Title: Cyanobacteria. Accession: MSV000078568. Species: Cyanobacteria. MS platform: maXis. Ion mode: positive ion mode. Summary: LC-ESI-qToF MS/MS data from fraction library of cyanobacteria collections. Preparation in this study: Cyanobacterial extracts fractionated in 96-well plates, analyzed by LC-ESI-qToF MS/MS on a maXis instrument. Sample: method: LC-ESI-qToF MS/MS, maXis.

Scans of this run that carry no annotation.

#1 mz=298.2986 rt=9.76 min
46.968 : 17
133.100 : 16
145.124 : 13
147.078 : 20
160.993 : 13
173.132 : 15
173.156 : 16
184.884 : 15
185.887 : 16
229.216 : 54
230.214 : 16
232.986 : 17
233.192 : 14
239.236 : 19
247.226 : 14
248.231 : 19
255.174 : 15
257.246 : 100
258.248 : 32
271.130 : 14
272.137 : 15
279.265 : 16

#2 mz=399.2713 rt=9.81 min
111.119 : 80
116.974 : 62
121.103 : 67
129.986 : 72
133.106 : 70
147.124 : 100
151.143 : 75
201.160 : 63
217.158 : 70
217.190 : 60
221.218 : 68
231.097 : 93
265.957 : 65
297.300 : 72
323.171 : 70
329.251 : 97
339.222 : 62
357.146 : 75
357.206 : 98
359.293 : 65
381.306 : 63
397.391 : 78

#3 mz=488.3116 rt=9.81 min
149.136 : 17
158.964 : 16
188.118 : 16
222.156 : 16
226.956 : 17
243.947 : 16
303.193 : 30
315.191 : 32
316.192 : 21
323.253 : 17
327.230 : 24
343.223 : 100
344.228 : 25
372.276 : 29
419.148 : 16
443.350 : 23
447.286 : 21
479.360 : 16
485.293 : 31
485.368 : 20
485.792 : 40
486.289 : 29

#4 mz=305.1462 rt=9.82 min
105.073 : 37
109.101 : 37
149.022 : 36
161.944 : 35
163.149 : 42
167.995 : 100
178.920 : 52
187.110 : 35
189.165 : 37
196.140 : 53
203.144 : 40
205.157 : 42
217.158 : 34
230.864 : 36
244.212 : 39
246.116 : 43
261.227 : 39
261.871 : 46
262.193 : 59
281.895 : 37
303.191 : 62

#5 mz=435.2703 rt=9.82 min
91.052 : 54
119.086 : 54
120.083 : 70
121.101 : 53
149.029 : 100
209.147 : 54
231.133 : 51
320.874 : 59
321.859 : 59
346.907 : 56
349.276 : 79
351.276 : 61
355.253 : 59
357.258 : 56
371.147 : 71
373.271 : 51
376.388 : 53
381.311 : 57
393.311 : 64
398.678 : 53
433.245 : 53
433.321 : 54

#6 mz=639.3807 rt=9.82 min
124.083 : 71
158.971 : 73
163.111 : 78
185.081 : 100
222.154 : 73
247.169 : 81
253.172 : 84
255.132 : 65
275.162 : 65
283.259 : 63
290.195 : 79
300.155 : 68
304.828 : 67
305.255 : 68
369.237 : 67
437.247 : 71
558.269 : 68
570.343 : 92
595.372 : 86
635.373 : 76
635.473 : 65
637.368 : 76

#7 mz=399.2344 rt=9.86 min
93.066 : 14
104.955 : 15
111.117 : 14
136.124 : 13
137.129 : 13
147.117 : 46
151.114 : 15
151.148 : 13
161.133 : 26
162.136 : 13
186.987 : 15
193.160 : 16
203.178 : 13
235.248 : 13
243.209 : 27
257.233 : 46
265.987 : 17
315.305 : 13
362.264 : 16
397.327 : 16
397.382 : 100
397.459 : 13

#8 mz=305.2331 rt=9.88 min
95.088 : 76
96.088 : 47
133.102 : 53
135.119 : 72
138.014 : 52
158.964 : 57
167.994 : 53
215.195 : 47
261.231 : 72
277.091 : 48
278.222 : 51
291.105 : 45
303.097 : 76
303.147 : 100
303.197 : 94
303.228 : 45
303.329 : 43

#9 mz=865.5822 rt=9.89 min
113.083 : 54
173.132 : 71
184.073 : 54
197.975 : 54
226.952 : 68
232.112 : 52
237.148 : 66
265.014 : 60
348.912 : 54
362.922 : 59
388.849 : 71
413.225 : 62
477.336 : 59
479.343 : 60
496.119 : 62
566.898 : 53
736.443 : 55
756.594 : 56
803.428 : 56
862.471 : 59
863.503 : 75
863.572 : 100

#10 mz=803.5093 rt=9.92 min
153.105 : 5
171.002 : 8
184.092 : 5
187.077 : 5
189.019 : 5
203.190 : 5
226.956 : 10
241.134 : 6
264.934 : 5
301.139 : 22
379.057 : 5
410.470 : 5
411.250 : 7
413.267 : 100
414.270 : 31
415.270 : 9
417.184 : 5
442.319 : 5
464.909 : 5
502.492 : 5
605.504 : 5
801.488 : 8

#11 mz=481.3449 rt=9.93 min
105.077 : 43
149.012 : 41
155.098 : 43
265.189 : 39
313.211 : 84
314.216 : 52
318.228 : 40
355.256 : 80
379.258 : 39
379.297 : 41
381.278 : 67
395.289 : 53
413.264 : 65
414.268 : 76
441.291 : 39
449.342 : 41
461.332 : 69
463.354 : 100
464.351 : 88
465.377 : 51
479.277 : 54
479.346 : 43

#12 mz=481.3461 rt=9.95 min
175.110 : 17
242.171 : 15
244.177 : 13
287.195 : 40
311.203 : 18
311.234 : 17
313.215 : 56
314.215 : 23
329.241 : 24
341.241 : 15
355.256 : 16
395.301 : 13
413.266 : 40
414.271 : 16
442.299 : 16
461.338 : 14
463.355 : 100
464.361 : 83
465.352 : 16
467.351 : 14
478.294 : 19
479.349 : 57

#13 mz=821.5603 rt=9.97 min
95.092 : 41
158.962 : 29
181.110 : 31
184.076 : 68
200.946 : 30
226.949 : 62
230.157 : 29
231.140 : 39
311.108 : 30
413.264 : 31
415.274 : 32
429.239 : 100
430.248 : 70
430.916 : 43
432.185 : 29
494.223 : 31
546.339 : 29
684.841 : 32
713.397 : 31
789.511 : 31
817.502 : 34
820.042 : 30

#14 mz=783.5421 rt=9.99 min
301.141 : 3
393.299 : 100
394.302 : 22
395.304 : 4
413.268 : 45
414.271 : 12

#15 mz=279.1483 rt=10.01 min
122.104 : 6
149.023 : 100
150.027 : 15
151.029 : 5
152.062 : 6
161.008 : 5
167.034 : 16
167.948 : 8
196.081 : 7
204.987 : 8
219.175 : 5
222.993 : 6
237.139 : 6
254.066 : 11
270.776 : 6

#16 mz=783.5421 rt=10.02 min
184.073 : 5
301.138 : 5
393.298 : 100
394.302 : 21
413.267 : 44
414.271 : 12
780.552 : 4
781.558 : 4

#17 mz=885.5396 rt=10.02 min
413.266 : 40
414.272 : 7
494.565 : 4
495.301 : 100
496.304 : 35
497.306 : 7

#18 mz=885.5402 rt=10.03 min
158.964 : 3
301.145 : 5
413.265 : 35
414.269 : 13
494.566 : 20
495.300 : 100
495.570 : 4
496.303 : 35
497.312 : 10
497.364 : 3
531.245 : 3
883.569 : 3

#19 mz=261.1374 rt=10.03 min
155.811 : 47
159.125 : 45
183.065 : 48
245.230 : 56
259.118 : 52
259.147 : 100

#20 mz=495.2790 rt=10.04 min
111.077 : 37
215.785 : 35
223.123 : 35
226.951 : 83
255.144 : 37
269.292 : 38
273.149 : 50
274.111 : 34
286.975 : 44
297.145 : 38
309.047 : 38
329.219 : 62
335.191 : 34
370.657 : 34
385.238 : 72
413.265 : 64
427.831 : 37
430.974 : 41
441.300 : 100
442.306 : 43
481.349 : 39
493.320 : 41

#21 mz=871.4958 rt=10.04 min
184.074 : 3
275.162 : 3
276.163 : 3
301.140 : 8
346.245 : 4
413.265 : 100
414.269 : 20
415.272 : 4
477.356 : 6
480.550 : 14
481.254 : 6
481.367 : 10
481.559 : 6
482.362 : 7
869.589 : 3

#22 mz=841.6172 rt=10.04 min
109.104 : 4
136.129 : 4
171.005 : 6
184.075 : 7
226.951 : 12
293.146 : 4
301.139 : 10
413.267 : 100
414.269 : 61
415.272 : 11
430.903 : 4
447.283 : 24
448.290 : 17
449.289 : 5
451.376 : 62
452.382 : 23
455.290 : 12
473.106 : 5
487.376 : 4
583.245 : 6
838.567 : 7
839.500 : 5

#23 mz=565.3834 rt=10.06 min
149.092 : 8
194.128 : 10
222.165 : 13
226.952 : 17
235.131 : 17
239.125 : 8
263.162 : 100
264.166 : 24
265.168 : 8
275.163 : 9
277.177 : 8
292.233 : 8
294.942 : 12
320.230 : 8
347.255 : 46
348.259 : 21
351.249 : 8
362.925 : 10
363.254 : 8
393.297 : 35
394.307 : 8
563.390 : 8

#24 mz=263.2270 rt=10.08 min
95.085 : 16
105.071 : 10
119.089 : 17
137.096 : 14
137.133 : 15
147.117 : 14
151.117 : 10
161.131 : 26
163.153 : 27
165.162 : 10
166.168 : 8
175.149 : 13
177.165 : 13
181.166 : 9
189.164 : 12
198.093 : 8
211.848 : 9
219.849 : 9
245.227 : 35
246.232 : 13
247.235 : 9
261.132 : 100

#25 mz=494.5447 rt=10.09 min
159.115 : 49
192.912 : 49
216.101 : 46
226.952 : 100
235.105 : 46
251.809 : 44
270.314 : 90
290.945 : 46
294.958 : 60
328.128 : 45
366.199 : 45
395.304 : 49
400.114 : 43
407.209 : 49
424.889 : 49
446.808 : 46
459.398 : 44
474.892 : 45
491.206 : 47
491.259 : 52
491.368 : 65
492.800 : 47

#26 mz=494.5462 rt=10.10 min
97.101 : 53
123.119 : 61
187.134 : 61
221.149 : 55
221.920 : 64
226.954 : 100
234.117 : 70
242.284 : 53
249.786 : 53
270.314 : 93
271.324 : 54
275.160 : 53
305.144 : 56
331.141 : 55
413.193 : 69
439.310 : 56
453.793 : 53
455.132 : 81
475.365 : 69
488.537 : 59
491.330 : 76
492.486 : 58

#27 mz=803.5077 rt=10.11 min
109.025 : 6
158.964 : 6
165.051 : 6
171.004 : 5
184.079 : 5
185.136 : 5
301.142 : 16
302.149 : 7
343.270 : 7
346.260 : 6
365.244 : 6
375.216 : 11
413.265 : 100
414.270 : 21
415.260 : 8
416.196 : 6
430.910 : 10
474.389 : 9
479.313 : 6
493.291 : 13
506.103 : 6
801.501 : 8

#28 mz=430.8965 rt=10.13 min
123.122 : 8
158.965 : 22
162.043 : 8
174.103 : 10
181.169 : 8
184.884 : 12
226.951 : 100
227.076 : 7
229.005 : 9
275.166 : 8
293.098 : 9
294.941 : 10
329.244 : 7
331.260 : 7
387.232 : 8
387.335 : 8
393.284 : 7
416.265 : 8
428.289 : 12
428.338 : 8
429.163 : 12
429.323 : 15

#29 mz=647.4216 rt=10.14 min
129.991 : 10
189.091 : 10
213.092 : 11
226.949 : 20
235.160 : 10
257.101 : 10
261.189 : 10
275.164 : 31
284.305 : 12
295.153 : 11
303.192 : 14
321.224 : 11
362.927 : 12
375.280 : 14
403.265 : 12
442.871 : 11
515.364 : 25
545.415 : 10
546.410 : 11
579.319 : 10
645.493 : 100
645.565 : 11

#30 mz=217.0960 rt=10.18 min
109.099 : 79
122.104 : 81
186.109 : 79
215.092 : 100
215.156 : 73

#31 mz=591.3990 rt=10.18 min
223.128 : 6
251.166 : 6
254.144 : 6
269.171 : 6
275.162 : 94
276.164 : 25
277.166 : 8
303.188 : 6
305.246 : 27
306.249 : 38
307.250 : 7
309.288 : 6
345.236 : 9
346.244 : 13
347.247 : 13
403.248 : 6
545.416 : 100
546.416 : 49
547.425 : 11
548.402 : 6
589.313 : 6
589.376 : 8

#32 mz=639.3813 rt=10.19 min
161.099 : 44
211.167 : 85
254.154 : 39
300.969 : 41
315.193 : 75
320.076 : 39
347.118 : 41
353.252 : 48
427.283 : 40
436.290 : 47
457.433 : 45
467.378 : 40
471.254 : 44
504.965 : 41
559.317 : 41
569.383 : 46
570.338 : 40
588.479 : 40
593.443 : 46
595.437 : 54
637.396 : 64
637.436 : 100

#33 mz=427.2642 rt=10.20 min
107.084 : 12
111.083 : 12
133.097 : 11
143.971 : 12
144.098 : 11
167.066 : 12
179.077 : 12
181.195 : 12
187.079 : 14
205.160 : 11
226.951 : 100
298.144 : 13
303.062 : 12
311.887 : 12
339.181 : 15
392.364 : 11
424.322 : 12
424.484 : 51
425.242 : 19
425.304 : 14
425.344 : 19
425.487 : 42

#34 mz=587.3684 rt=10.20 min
176.108 : 9
203.102 : 10
205.081 : 16
207.143 : 9
219.142 : 10
220.106 : 12
221.158 : 13
275.162 : 26
303.191 : 16
303.231 : 16
305.246 : 100
306.250 : 22
345.234 : 14
346.251 : 11
347.257 : 10
363.251 : 16
407.277 : 9
499.362 : 15
543.357 : 9
545.414 : 61
584.462 : 10
585.402 : 10

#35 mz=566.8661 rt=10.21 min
49.904 : 11
147.114 : 8
158.964 : 16
166.088 : 10
173.127 : 8
185.897 : 10
209.110 : 9
226.952 : 31
247.175 : 10
275.238 : 8
284.294 : 100
285.301 : 8
286.303 : 12
294.937 : 16
362.925 : 25
363.928 : 8
379.234 : 9
430.908 : 19
561.069 : 9
563.842 : 8
564.604 : 14
565.343 : 18

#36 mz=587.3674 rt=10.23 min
175.110 : 22
203.103 : 13
205.085 : 23
209.118 : 12
220.106 : 13
223.130 : 11
265.142 : 12
275.163 : 84
276.166 : 23
289.176 : 16
303.194 : 64
323.258 : 11
345.242 : 22
346.247 : 28
347.259 : 17
363.252 : 24
364.242 : 12
393.306 : 16
408.281 : 11
543.365 : 27
545.421 : 100
585.293 : 12

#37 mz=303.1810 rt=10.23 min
135.123 : 23
162.139 : 19
181.120 : 17
285.213 : 17
288.235 : 26
301.128 : 100
301.207 : 20
301.294 : 19

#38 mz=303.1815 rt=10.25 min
93.059 : 40
113.055 : 39
128.060 : 35
181.196 : 47
219.089 : 44
248.150 : 35
259.170 : 51
260.244 : 31
275.853 : 46
283.247 : 35
290.145 : 39
301.123 : 100
301.172 : 28

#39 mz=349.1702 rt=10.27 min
93.070 : 34
107.049 : 37
118.973 : 34
132.946 : 31
153.132 : 28
159.137 : 29
197.136 : 29
234.138 : 28
235.132 : 32
235.248 : 28
280.892 : 32
287.118 : 30
290.225 : 29
318.160 : 41
328.747 : 32
333.717 : 31
343.011 : 28
346.166 : 30
346.311 : 32
347.166 : 49
347.211 : 55
347.254 : 100

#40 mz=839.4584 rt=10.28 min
158.968 : 26
185.022 : 22
226.952 : 100
295.179 : 19
308.172 : 18
362.926 : 20
371.201 : 20
383.225 : 19
388.095 : 18
414.265 : 27
430.916 : 33
481.322 : 18
498.902 : 22
566.885 : 60
583.253 : 55
584.258 : 27
585.266 : 27
634.872 : 47
702.857 : 29
770.837 : 26
772.479 : 22
837.582 : 22

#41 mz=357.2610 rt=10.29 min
125.098 : 56
135.121 : 48
165.978 : 63
178.105 : 56
189.075 : 48
197.044 : 55
200.964 : 51
241.155 : 53
253.140 : 56
254.192 : 85
262.135 : 73
263.245 : 76
288.918 : 52
291.199 : 69
292.934 : 55
314.197 : 61
333.310 : 57
335.180 : 77
355.211 : 69
355.241 : 100
355.331 : 55
355.373 : 56

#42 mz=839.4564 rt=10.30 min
158.966 : 15
226.950 : 100
242.927 : 16
243.981 : 19
247.169 : 14
301.212 : 16
301.722 : 18
329.256 : 14
345.186 : 16
362.926 : 29
381.964 : 14
413.267 : 14
431.914 : 16
498.901 : 32
558.438 : 15
566.883 : 47
583.248 : 51
584.254 : 40
585.249 : 26
702.868 : 20
770.872 : 20
837.510 : 17

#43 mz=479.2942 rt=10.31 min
121.101 : 11
156.076 : 12
209.041 : 14
243.127 : 10
256.300 : 12
315.164 : 12
377.280 : 10
391.224 : 100
392.230 : 35
393.224 : 10
417.278 : 13
423.244 : 13
432.300 : 97
433.304 : 27
435.289 : 12
439.326 : 10
441.299 : 31
448.290 : 13
460.307 : 10
465.307 : 12
477.229 : 19
477.302 : 12

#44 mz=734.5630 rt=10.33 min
144.102 : 14
195.102 : 16
217.129 : 10
218.168 : 9
223.132 : 17
226.952 : 20
236.150 : 73
237.155 : 9
259.163 : 10
278.152 : 11
415.303 : 9
430.914 : 19
456.371 : 26
457.364 : 13
472.362 : 14
474.377 : 100
475.385 : 34
476.396 : 12
478.355 : 18
496.363 : 39
497.371 : 11
611.335 : 9

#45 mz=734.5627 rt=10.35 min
223.127 : 12
226.950 : 40
236.148 : 66
237.152 : 13
275.166 : 13
362.919 : 26
430.354 : 10
430.914 : 13
431.914 : 9
450.420 : 9
457.378 : 11
474.378 : 100
475.381 : 28
478.349 : 15
489.293 : 11
496.365 : 38
497.364 : 27
498.367 : 15
498.898 : 11
558.424 : 14
731.406 : 12
732.523 : 21

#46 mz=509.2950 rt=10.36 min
133.083 : 16
143.103 : 12
158.971 : 14
200.950 : 13
231.221 : 16
244.996 : 12
265.980 : 17
292.168 : 14
293.135 : 14
308.879 : 21
321.142 : 15
322.148 : 12
327.212 : 12
371.266 : 15
421.216 : 12
438.234 : 14
447.321 : 41
463.215 : 13
470.356 : 19
475.845 : 13
489.324 : 14
507.335 : 100

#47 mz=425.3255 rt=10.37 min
126.097 : 10
201.093 : 16
219.177 : 12
233.190 : 13
234.194 : 13
240.725 : 10
247.222 : 12
257.154 : 35
257.200 : 12
271.196 : 11
275.237 : 19
285.218 : 10
288.921 : 13
313.219 : 39
357.276 : 11
368.277 : 11
369.279 : 100
370.281 : 23
409.302 : 13
423.220 : 14
423.227 : 16
423.332 : 12

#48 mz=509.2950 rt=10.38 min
109.101 : 12
123.118 : 11
144.078 : 14
159.024 : 18
189.135 : 10
203.070 : 14
207.126 : 10
215.051 : 12
220.951 : 11
231.145 : 13
232.111 : 11
240.265 : 11
266.854 : 12
280.303 : 14
280.876 : 12
306.891 : 11
371.159 : 11
371.995 : 11
441.299 : 18
471.116 : 11
491.320 : 12
507.328 : 100

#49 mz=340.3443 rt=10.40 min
135.005 : 42
165.163 : 37
174.131 : 44
228.081 : 42
253.191 : 40
285.219 : 54
295.176 : 37
298.179 : 56
309.165 : 41
321.252 : 50
327.208 : 43
338.176 : 51
338.345 : 100

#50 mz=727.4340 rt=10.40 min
158.964 : 61
190.171 : 50
193.088 : 45
200.117 : 48
226.956 : 50
229.156 : 62
247.128 : 43
285.199 : 47
317.901 : 43
320.868 : 62
325.278 : 46
329.256 : 44
375.221 : 44
376.222 : 43
386.266 : 43
521.398 : 49
566.964 : 43
595.000 : 49
681.505 : 52
704.478 : 45
723.466 : 52
725.489 : 100

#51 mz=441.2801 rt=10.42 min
158.966 : 52
165.066 : 38
177.125 : 43
191.108 : 34
221.138 : 45
227.949 : 39
258.036 : 35
295.131 : 42
306.899 : 51
316.122 : 37
357.138 : 37
362.334 : 38
362.373 : 36
369.246 : 100
375.218 : 41
425.307 : 87
438.246 : 72
438.463 : 41
438.503 : 47
439.246 : 84
439.276 : 65
439.515 : 63

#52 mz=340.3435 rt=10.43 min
158.027 : 66
163.149 : 69
168.996 : 66
173.043 : 54
187.788 : 63
190.904 : 58
212.238 : 76
271.120 : 57
271.894 : 61
277.236 : 69
283.863 : 75
298.162 : 78
301.193 : 54
310.311 : 58
321.270 : 58
326.183 : 61
338.336 : 100

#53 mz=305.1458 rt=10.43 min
109.099 : 66
137.136 : 66
149.127 : 44
188.145 : 52
204.146 : 48
212.230 : 51
215.980 : 69
233.156 : 62
250.175 : 68
282.145 : 66
303.160 : 100

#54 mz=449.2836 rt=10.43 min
128.956 : 22
158.964 : 26
167.036 : 28
171.114 : 23
175.953 : 25
205.120 : 22
226.946 : 23
227.955 : 21
242.929 : 24
243.943 : 22
255.132 : 24
337.015 : 31
361.151 : 20
371.166 : 23
382.291 : 22
387.276 : 21
411.269 : 22
430.147 : 21
446.286 : 26
447.215 : 23
447.288 : 100
447.333 : 22

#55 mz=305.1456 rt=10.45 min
121.099 : 61
187.148 : 57
199.122 : 61
212.236 : 76
236.141 : 53
243.923 : 63
287.058 : 64
303.107 : 100
303.231 : 63

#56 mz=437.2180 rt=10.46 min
129.986 : 34
133.987 : 100
175.147 : 36
186.123 : 38
186.884 : 46
187.145 : 45
205.155 : 36
207.875 : 33
232.977 : 33
248.137 : 49
264.953 : 39
270.318 : 37
277.104 : 34
301.173 : 33
313.185 : 41
315.155 : 42
355.257 : 44
369.076 : 41
372.164 : 34
372.929 : 34
418.986 : 33
435.251 : 56

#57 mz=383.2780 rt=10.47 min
105.084 : 47
142.082 : 52
167.839 : 51
177.109 : 52
219.210 : 68
232.139 : 53
239.178 : 47
245.947 : 48
246.797 : 49
282.313 : 58
305.249 : 56
305.273 : 56
315.115 : 52
340.969 : 79
341.212 : 48
345.164 : 55
363.299 : 52
364.275 : 49
380.228 : 52
380.259 : 74
381.201 : 100
381.337 : 90

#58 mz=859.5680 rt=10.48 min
150.123 : 4
185.903 : 4
217.101 : 4
217.161 : 4
226.949 : 10
247.104 : 4
273.225 : 4
284.823 : 5
315.155 : 4
331.275 : 5
343.152 : 4
397.202 : 4
436.050 : 4
438.514 : 4
441.297 : 100
442.301 : 34
443.311 : 6
453.233 : 4
486.920 : 5
513.382 : 4
566.904 : 4
693.493 : 4

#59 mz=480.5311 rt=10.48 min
94.884 : 8
115.051 : 8
117.064 : 8
158.959 : 8
171.047 : 8
173.133 : 7
198.960 : 8
203.110 : 10
234.197 : 7
250.144 : 11
286.310 : 8
316.201 : 7
381.281 : 7
398.293 : 7
398.325 : 8
415.271 : 9
417.301 : 8
441.296 : 100
441.942 : 7
442.299 : 42
464.369 : 8
464.519 : 7

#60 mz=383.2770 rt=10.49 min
107.008 : 53
141.082 : 70
156.101 : 52
183.137 : 51
184.889 : 51
209.139 : 52
215.057 : 67
221.191 : 54
224.134 : 48
245.061 : 57
245.127 : 60
247.091 : 56
299.173 : 56
303.173 : 54
319.226 : 56
321.270 : 49
327.270 : 88
337.238 : 53
367.358 : 53
380.659 : 57
381.230 : 48
381.297 : 100

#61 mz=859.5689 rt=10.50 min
163.111 : 3
189.124 : 5
209.119 : 4
215.019 : 3
226.953 : 9
233.165 : 3
243.938 : 5
270.977 : 6
315.155 : 3
362.925 : 4
372.229 : 3
388.852 : 3
438.506 : 4
441.297 : 100
442.301 : 32
443.298 : 7
566.915 : 3
583.253 : 4
651.731 : 3
680.389 : 3
690.482 : 3
857.622 : 4

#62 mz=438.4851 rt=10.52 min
110.066 : 37
129.051 : 32
149.020 : 50
161.139 : 33
168.893 : 33
184.895 : 29
216.100 : 43
283.266 : 32
300.962 : 31
301.215 : 31
312.326 : 36
315.155 : 100
316.172 : 29
368.995 : 36
371.162 : 85
377.326 : 33
384.414 : 34
389.162 : 33
423.261 : 33
435.317 : 43
436.390 : 36
436.772 : 33

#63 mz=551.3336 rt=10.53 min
121.101 : 53
130.155 : 81
131.159 : 53
136.114 : 73
142.061 : 58
155.071 : 59
217.172 : 54
226.948 : 84
254.287 : 48
275.156 : 48
307.270 : 54
332.264 : 49
345.234 : 47
347.256 : 58
350.195 : 48
398.820 : 50
465.534 : 49
481.269 : 58
482.279 : 100
496.867 : 47
503.411 : 91
514.806 : 60
